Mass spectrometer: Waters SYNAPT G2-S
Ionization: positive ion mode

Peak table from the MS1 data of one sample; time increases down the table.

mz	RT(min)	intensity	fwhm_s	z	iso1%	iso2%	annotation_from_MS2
500.376	11.16	3.3e4	21	1	29	-
465.340	11.16	1.8e4	21	1	28	-
471.308	11.16	1.4e4	35	-	-	-
355.262	11.23	3.0e5	14	-	-	-
373.272	11.23	1.5e5	26	-	-	-
391.207	11.23	2.1e4	26	1	23	-
221.114	11.23	1.6e4	21	-	-	-
283.174	11.23	1.5e4	26	-	-	-
464.280	11.31	2.2e5	26	1	27	-
544.265	11.31	4.4e4	26	-	-	-
505.259	11.31	3.9e4	23	1	25	-
522.282	11.31	3.9e4	14	-	-	-
429.259	11.31	1.6e4	18	-	-	-
504.272	11.31	1.5e4	23	-	-	-
303.230	11.31	1.4e4	43	-	-	-
301.215	11.37	4.5e4	18	-	-	-
473.321	11.37	2.6e4	21	-	-	-
512.334	11.46	8.8e4	21	-	-	-
455.313	11.46	3.6e4	25	-	-	-
439.319	11.46	1.5e4	30	-	-	-
457.328	11.46	1.4e4	16	-	-	-
425.155	11.52	7.3e4	18	-	-	-
185.097	11.52	1.5e4	13	-	-	-
288.289	11.58	1.2e5	16	1	17	-	C17H38NO2+
413.304	11.58	1.8e4	25	-	-	-
357.277	11.58	1.4e4	16	-	-	-
105.070	11.67	1.1e5	18	-	-	-
230.247	11.73	6.7e4	18	-	-	-
839.455	11.73	3.4e4	26	1	12	-
839.255	11.73	2.4e4	30	1	24	-
839.656	11.81	3.0e4	26	-	-	-
462.318	11.81	2.2e4	18	-	-	-
839.856	11.81	2.2e4	30	-	-	-
445.291	11.81	2.1e4	17	-	-	-
411.288	11.81	1.5e4	21	-	-	-
359.218	11.87	6.6e4	17	1	20	-
634.312	11.87	6.1e4	12	-	-	-
475.137	11.87	4.7e4	39	1	35	17
389.192	11.87	3.7e4	17	-	-	-
370.294	11.87	3.6e4	21	-	-	-
441.337	11.96	3.4e4	16	-	-	-
221.080	11.96	1.8e4	16	-	-	-
655.341	11.96	1.4e4	16	1	42	-
437.191	12.02	1.1e6	21	-	-	-
415.210	12.02	1.0e6	39	-	-	-
119.086	12.02	6.6e5	17	-	-	-
337.233	12.02	3.5e4	17	-	-	-
133.065	12.02	2.9e4	21	-	-	-
383.329	12.02	2.8e4	12	-	-	-
279.231	12.02	2.8e4	17	-	-	-
268.263	12.08	3.2e5	16	-	-	-
282.278	12.08	2.5e5	16	-	-	-	C18H36NO+
492.305	12.08	2.1e4	21	-	-	-
341.304	12.08	1.4e4	69	1	29	-
565.307	12.16	6.4e4	14	-	-	-
361.233	12.16	5.4e4	21	-	-	-
397.161	12.16	2.5e4	47	1	31	14
212.970	12.16	1.8e4	42	-	-	-
303.231	12.16	1.7e4	21	-	-	-
468.307	12.22	1.1e6	17	-	-	-	LPC 14:0, C22H46NO7P [M+H]+
476.276	12.22	6.0e4	21	1	24	-
385.233	12.22	2.4e4	14	-	-	-
518.322	12.31	1.1e6	17	1	27	-	LPC 18:3, C26H48NO7P [M+H]+
540.304	12.31	3.3e5	12	-	-	-
481.230	12.31	5.2e4	17	-	-	-
365.288	12.31	4.5e4	14	-	-	-
229.085	12.31	4.4e4	17	-	-	-
357.169	12.31	2.6e4	42	-	-	-
453.339	12.31	2.5e4	22	-	-	-
239.091	12.31	1.5e4	42	-	-	-
526.311	12.31	1.4e4	60	-	-	-
424.340	12.37	9.0e5	13	-	-	-
516.303	12.37	7.3e5	26	-	-	-
502.290	12.45	6.0e5	16	-	-	-
361.272	12.45	5.7e5	16	-	-	-
566.319	12.45	2.4e5	21	1	29	-
524.272	12.45	1.4e5	16	-	-	-
478.291	12.45	7.7e4	30	-	-	-
332.330	12.45	3.0e4	16	-	-	-
568.338	12.52	9.5e6	16	1	60	23	LPC 22:6, C30H50NO7P [M+H]+
385.272	12.52	5.0e4	21	1	26	-
520.338	12.58	8.5e6	16	1	49	8
544.337	12.58	2.8e6	21	1	28	-	C28H50NO7P [M+H]+
660.486	12.58	9.3e5	16	1	32	7
616.460	12.58	8.1e5	18	1	31	6
704.512	12.58	7.8e5	16	1	34	8
748.537	12.58	4.8e5	16	1	36	-	C36H78NO14+
502.327	12.58	4.5e5	16	-	-	-
792.563	12.58	2.2e5	16	1	41	-
104.107	12.58	1.9e5	13	-	-	-
709.467	12.58	8.8e4	16	-	-	-
681.415	12.58	8.4e4	16	-	-	-
769.466	12.58	8.4e4	16	1	37	-
665.441	12.58	8.4e4	16	-	-	-
836.589	12.58	8.0e4	16	1	43	-
621.415	12.58	6.1e4	18	1	32	-
483.246	12.58	4.0e4	16	-	-	-
638.393	12.58	1.8e4	26	-	-	-
548.294	12.58	1.6e4	56	-	-	-
484.382	12.66	2.7e6	18	1	25	-
528.408	12.66	2.6e6	18	1	27	5	C26H58NO9+
572.434	12.66	1.5e6	18	1	28	-
423.330	12.66	1.3e6	18	1	22	-
440.356	12.66	1.2e6	18	-	-	-
379.304	12.66	9.7e5	18	-	-	-
467.356	12.66	8.6e5	18	1	23	-
511.382	12.66	3.6e5	18	-	-	-
401.286	12.66	3.3e5	18	-	-	-
335.278	12.66	3.3e5	18	-	-	-
445.311	12.66	3.2e5	18	-	-	-
489.337	12.66	2.4e5	18	-	-	-
533.363	12.66	1.8e5	18	-	-	-
133.086	12.66	1.8e5	18	-	-	-
239.148	12.66	1.2e5	18	1	10	-
505.311	12.66	1.1e5	18	1	31	-
555.407	12.66	1.1e5	18	1	29	-
177.112	12.66	1.0e5	18	-	-	-
577.389	12.66	1.0e5	18	-	-	-
508.337	12.66	9.7e4	14	-	-	-
283.174	12.66	9.6e4	18	-	-	-
195.122	12.66	8.8e4	18	-	-	-
461.285	12.66	7.6e4	21	-	-	-
284.330	12.66	7.5e4	14	-	-	-
313.234	12.66	7.4e4	18	-	-	-
327.201	12.66	5.0e4	18	-	-	-
221.138	12.66	3.0e4	18	-	-	-
371.228	12.66	2.5e4	14	-	-	-
265.164	12.66	1.6e4	21	-	-	-
184.073	12.73	2.3e6	18	1	4	1	C5H15NO4P+
599.435	12.73	1.0e5	21	1	32	-
125.000	12.73	6.9e4	18	-	-	-
546.353	12.81	2.9e6	18	1	29	-	LPC 20:3, C28H52NO7P [M+H]+
454.291	12.81	1.3e6	18	-	-	-	LPE 16:0, C21H44NO7P [M+H]+
546.280	12.81	4.7e5	18	-	-	-
568.335	12.81	4.0e5	18	-	-	-	C28H52NNaO7P+
313.273	12.81	3.9e5	13	-	-	-
570.280	12.81	3.2e5	18	1	28	-
586.450	12.81	1.8e5	18	1	31	-
630.476	12.81	1.8e5	14	-	-	-
568.261	12.81	1.1e5	21	1	27	-
592.262	12.81	6.9e4	21	-	-	-
303.231	12.81	5.5e4	21	1	22	-
552.269	12.81	5.3e4	18	-	-	-
287.236	12.81	1.8e4	26	-	-	-
496.339	12.87	9.4e6	21	1	53	9	LPC 16:0, C24H50NO7P [M+H]+
478.327	12.87	8.8e5	21	1	23	-
104.107	12.87	3.1e5	18	1	5	-
542.423	12.87	1.6e5	18	-	-	-
459.247	12.87	3.2e4	30	-	-	-
480.306	12.96	2.5e6	13	-	-	-
462.296	12.96	6.7e5	16	-	-	-
339.288	12.96	4.9e5	16	1	21	-
502.288	12.96	2.5e5	16	-	-	-	C23H46NNaO7P+
498.398	12.96	1.5e5	21	-	-	-
482.316	12.96	1.4e5	30	-	-	-
437.345	12.96	6.2e4	16	1	22	-
393.319	12.96	5.6e4	16	-	-	-
349.293	12.96	2.5e4	25	-	-	-
522.354	13.02	7.4e6	13	1	39	6	C26H53NO7P+
544.335	13.02	6.7e5	13	1	25	-	C26H52NO7P [M+Na]+
504.342	13.02	2.4e5	13	1	26	-
560.308	13.02	1.1e5	13	-	-	-
572.368	13.02	1.1e5	21	-	-	-	LPC 22:4, C30H54NO7P [M+H]+
625.450	13.02	1.5e4	26	-	-	-
482.358	13.08	6.6e5	13	-	-	-	C24H53NO6P+
480.343	13.08	2.4e5	13	-	-	-
285.220	13.08	2.4e4	25	-	-	-
510.353	13.17	1.5e6	18	1	26	-
603.290	13.17	1.3e6	18	1	29	6
508.374	13.17	1.0e6	14	-	-	-
643.282	13.17	4.2e5	18	1	29	10
361.272	13.17	2.9e5	18	1	27	4
621.300	13.17	2.1e5	18	1	30	7
548.368	13.17	1.7e5	18	1	30	-
532.335	13.17	1.5e5	18	1	26	-
585.279	13.17	1.4e5	21	1	31	-
269.226	13.17	1.2e5	18	1	20	-
530.356	13.17	7.6e4	14	-	-	-
287.236	13.17	6.1e4	21	1	22	-
659.256	13.17	5.0e4	21	-	-	-
317.062	13.17	3.7e4	14	-	-	-
548.308	13.17	3.6e4	14	-	-	-
337.272	13.17	2.7e4	21	-	-	-
512.413	13.17	2.6e4	14	-	-	-
335.073	13.17	2.6e4	14	-	-	-
441.238	13.17	2.3e4	18	1	32	-
579.290	13.17	2.2e4	14	-	-	-
570.350	13.17	2.0e4	18	1	37	-
561.279	13.17	1.8e4	18	-	-	-
622.468	13.17	1.8e4	25	1	46	-
155.011	13.17	1.8e4	18	-	-	-
277.215	13.23	8.5e4	30	-	-	-
756.549	13.23	1.9e4	52	-	-	-
665.263	13.23	1.9e4	25	-	-	-
494.323	13.23	1.9e4	18	-	-	-
803.536	13.23	1.6e4	57	-	-	-
644.374	13.31	3.5e5	18	-	-	-	C29H59NO12P+
536.369	13.31	9.2e4	18	-	-	-	LPC 19:1, C27H54NO7P [M+H]+
311.236	13.31	3.5e4	30	1	23	-
646.451	13.31	2.4e4	21	-	-	-
624.439	13.31	2.2e4	14	-	-	-
602.425	13.31	1.7e4	18	2	58	-
184.073	13.37	9.8e5	13	1	5	-
522.595	13.37	1.0e5	21	1	36	-
125.000	13.37	3.6e4	30	-	-	-
558.400	13.37	2.1e4	14	-	-	-
580.413	13.37	1.9e4	26	1	29	-
327.231	13.37	1.6e4	60	-	-	-
482.322	13.46	3.4e6	16	1	24	-
464.312	13.46	1.1e6	13	1	23	-
504.304	13.46	9.6e5	16	1	23	-
341.304	13.46	7.8e5	16	1	19	-
520.278	13.46	1.6e5	16	-	-	-
790.583	13.46	4.8e4	16	1	41	-
834.609	13.46	3.6e4	16	1	47	-
526.286	13.46	3.3e4	16	-	-	-
746.558	13.46	3.2e4	21	1	45	-
774.559	13.46	2.5e4	57	1	44	-
311.257	13.46	2.4e4	18	-	-	-
658.506	13.46	2.3e4	21	1	36	-
614.480	13.46	2.2e4	21	1	36	-
702.532	13.46	2.1e4	21	1	44	-
570.455	13.46	2.0e4	25	1	35	-
436.353	13.46	1.8e4	13	-	-	-
524.370	13.52	9.2e6	21	1	54	9	LPC 18:0, C26H54NO7P [M+H]+
506.358	13.52	5.5e5	18	1	26	4
104.107	13.52	1.7e5	13	-	-	-
546.351	13.58	5.6e6	16	1	30	5	LPC 18:0, C26H54NO7P [M+Na]+
562.324	13.58	9.2e5	16	1	25	10
487.277	13.58	3.0e5	16	1	22	4
646.275	13.58	4.9e4	16	1	41	-
245.226	13.58	2.7e4	27	-	-	-
263.236	13.58	2.4e4	35	-	-	-
503.252	13.58	2.0e4	16	-	-	-
668.615	13.67	4.5e5	18	1	43	9	C41H82NO5+
550.384	13.67	2.8e5	18	1	28	11	LPC 20:1, C28H56NO7P [M+H]+
722.548	13.67	1.2e5	27	2	79	-
650.436	13.67	9.7e4	14	-	-	-
523.355	13.67	3.9e4	18	-	-	-
588.341	13.67	2.6e4	21	-	-	-
812.519	13.67	1.7e4	27	1	63	-
572.366	13.73	1.4e5	25	1	29	22
828.548	13.73	1.1e5	30	1	51	-	C48H78NO8P [M+H]+
269.226	13.73	1.1e5	18	-	-	-
579.266	13.73	1.0e5	25	-	-	-
385.272	13.73	3.3e4	21	-	-	-
673.424	13.73	2.9e4	23	-	-	-
638.605	13.73	2.5e4	23	1	43	-
812.515	13.73	2.4e4	21	1	45	-
796.541	13.73	2.4e4	27	1	49	-
772.544	13.73	2.0e4	34	1	49	-
824.515	13.73	1.7e4	23	1	37	-
700.449	13.73	1.7e4	18	-	-	-
808.563	13.73	1.4e4	18	-	-	-
694.631	13.82	1.9e5	27	1	44	23
282.278	13.82	1.9e5	18	-	-	-
800.516	13.82	1.5e5	21	1	48	-	C44H76NO8P [M+Na]+
778.534	13.82	1.4e5	57	1	45	-	PC 36:6, C44H76NO8P [M+H]+
518.319	13.82	7.1e4	23	1	29	-
664.514	13.82	6.9e4	87	1	53	24
844.540	13.82	4.5e4	23	1	50	-
822.558	13.82	4.3e4	27	1	45	-
820.541	13.82	3.2e4	27	1	44	-
702.465	13.82	3.0e4	18	-	-	-
794.526	13.82	2.6e4	23	1	46	-
664.453	13.82	2.5e4	90	-	-	-
846.553	13.82	2.2e4	27	-	-	-
686.435	13.82	2.1e4	18	-	-	-
752.517	13.82	1.9e4	30	1	50	-
575.241	13.82	1.9e4	18	-	-	-
848.566	13.82	1.5e4	21	1	55	-
774.495	13.88	3.1e4	21	-	-	-
535.249	13.88	2.4e4	27	1	47	-
456.216	13.96	9.5e4	13	-	-	-
478.198	13.96	6.9e4	16	-	-	-
531.267	13.96	5.9e4	21	1	27	-
812.501	13.96	5.6e4	13	-	-	-
337.273	13.96	5.0e4	16	1	21	-
473.264	13.96	4.8e4	13	-	-	-
790.521	13.96	4.6e4	26	1	50	-
538.385	14.03	1.0e5	39	-	-	-	LPC 19:0, C27H56NO7P [M+H]+
762.503	14.03	9.6e4	18	1	45	-	PE 38:7, C43H72NO8P [M+H]+
510.389	14.03	3.1e4	30	1	31	-
784.484	14.03	3.0e4	26	-	-	-
816.536	14.03	2.9e4	30	1	49	-
838.518	14.03	2.5e4	26	1	46	-
621.485	14.03	2.3e4	26	1	58	-
432.214	14.03	1.7e4	13	-	-	-
355.283	14.03	1.5e4	57	1	18	-
682.630	14.09	2.6e4	25	1	51	-
672.431	14.09	2.5e4	90	-	-	-
551.339	14.09	1.4e4	48	-	-	-
826.531	14.23	7.6e5	23	1	47	-
560.366	14.23	1.1e5	18	1	31	-
776.515	14.23	1.0e5	18	1	44	-
788.518	14.23	1.0e5	18	1	48	-
810.502	14.23	9.7e4	13	1	48	-
537.392	14.23	5.3e4	18	-	-	-
532.371	14.23	4.0e4	18	-	-	-
711.423	14.23	3.2e4	60	1	66	-
539.388	14.23	3.0e4	44	-	-	-
767.458	14.23	2.8e4	23	1	55	-
798.557	14.23	2.8e4	48	-	-	-
685.433	14.23	2.7e4	26	-	-	-
647.498	14.23	2.3e4	13	1	49	29
497.342	14.23	1.8e4	26	-	-	-
832.482	14.23	1.8e4	21	-	-	-
750.500	14.23	1.8e4	18	-	-	-
413.264	14.23	1.7e4	18	-	-	-
576.340	14.23	1.7e4	35	-	-	-
553.365	14.23	1.5e4	25	1	34	-
726.463	14.23	1.5e4	18	-	-	-
645.297	14.23	1.4e4	51	1	38	-
611.362	14.32	1.4e5	18	-	-	-
467.203	14.32	1.3e5	14	-	-	-
842.505	14.32	1.2e5	26	1	49	23
754.535	14.32	7.4e4	39	1	75	-
583.406	14.32	5.1e4	30	-	-	-
816.489	14.32	2.5e4	23	-	-	-
792.490	14.32	1.8e4	23	1	55	-
804.549	14.38	6.4e5	43	1	46	-	C46H79NO8P+
799.553	14.38	1.7e5	21	-	-	-
533.371	14.38	8.6e4	21	-	-	-
568.396	14.38	3.3e4	25	-	-	-
843.577	14.38	2.3e4	18	-	-	-
689.488	14.47	3.7e5	16	1	30	-
667.475	14.47	1.6e5	21	-	-	-
355.069	14.47	6.3e4	16	1	34	22
733.514	14.47	4.3e4	16	-	-	-
371.100	14.47	4.2e4	16	1	33	-
626.212	14.47	3.7e4	21	1	58	44
663.450	14.47	3.4e4	108	-	-	-
429.087	14.47	1.7e4	34	1	37	-
341.017	14.47	1.6e4	69	1	28	-
445.118	14.47	1.6e4	16	-	-	-
655.314	14.47	1.5e4	13	-	-	-
207.032	14.47	1.5e4	74	1	25	-
751.568	14.53	1.3e5	25	2	85	-
645.462	14.53	5.7e4	13	-	-	-
579.406	14.53	2.0e4	108	-	-	-
830.565	14.59	5.9e5	38	1	50	14
339.156	14.59	2.6e4	13	-	-	-
279.092	14.68	1.6e4	117	1	21	-
550.626	14.74	1.2e6	18	1	39	7
568.383	14.74	3.2e4	25	-	-	-
565.389	14.82	4.4e4	113	1	55	-
449.263	14.82	2.8e4	18	-	-	-
507.266	14.82	2.4e4	18	-	-	-
605.385	14.82	2.1e4	25	-	-	-
515.410	14.82	1.8e4	103	-	-	-
696.646	14.97	2.1e5	16	1	43	11
552.399	14.97	6.8e4	30	1	31	-
776.516	14.97	6.3e4	16	1	42	-
574.381	14.97	6.1e4	16	1	34	-
812.536	14.97	4.7e4	16	1	12	-
635.521	14.97	4.1e4	108	1	47	12
790.553	14.97	3.6e4	34	-	-	-
593.511	14.97	3.6e4	108	1	39	8
671.430	14.97	3.5e4	108	-	-	-
793.478	14.97	2.5e4	13	1	53	-
838.553	14.97	2.2e4	30	1	19	-
546.350	14.97	2.0e4	16	-	-	-
727.397	14.97	1.7e4	55	1	58	-
786.499	14.97	1.6e4	35	1	60	-
590.355	14.97	1.4e4	16	-	-	-
538.393	14.97	1.4e4	30	-	-	-
339.288	15.03	7.3e4	18	1	23	-
533.282	15.03	6.7e4	18	1	27	-
475.280	15.03	6.3e4	18	-	-	-
739.505	15.03	5.2e4	21	-	-	-
666.461	15.09	9.7e4	21	-	-	-
738.502	15.09	5.7e4	16	-	-	-
622.435	15.09	5.3e4	21	-	-	-
764.518	15.09	4.3e4	35	1	50	29
760.484	15.09	2.0e4	21	1	47	-
666.636	15.09	1.8e4	16	-	-	-
597.484	15.09	1.8e4	16	-	-	-
193.016	15.09	1.5e4	108	-	-	-
578.410	15.18	1.5e5	18	-	-	-
835.581	15.18	1.5e5	18	-	-	-
383.329	15.18	1.5e4	18	-	-	-
791.555	15.24	3.4e5	23	1	51	9
747.529	15.24	8.3e4	18	1	41	-
497.381	15.24	3.4e4	21	1	30	-
371.278	15.24	1.5e4	18	-	-	-
704.507	15.32	1.8e5	18	-	-	-
780.592	15.32	5.9e4	30	2	123	-
312.325	15.32	4.3e4	21	-	-	-
806.565	15.39	6.5e5	25	1	47	12	C46H80NO8P [M+H]+
828.546	15.39	1.9e5	25	1	46	-	C46H80NO8P [M+Na]+
818.564	15.39	2.5e4	30	1	56	-
740.516	15.39	2.0e4	18	1	50	-
780.550	15.47	1.0e6	21	1	46	11	C44H78NO8P [M+H]+
844.522	15.47	1.4e5	26	1	47	24
814.537	15.47	2.2e4	25	1	39	-
822.559	15.47	1.9e4	51	-	-	-
743.461	15.47	1.6e4	51	1	47	-
840.567	15.47	1.4e4	21	1	44	-
623.313	15.53	9.9e5	18	1	27	5	C27H53NaO12P+
341.304	15.53	6.4e5	18	1	20	3
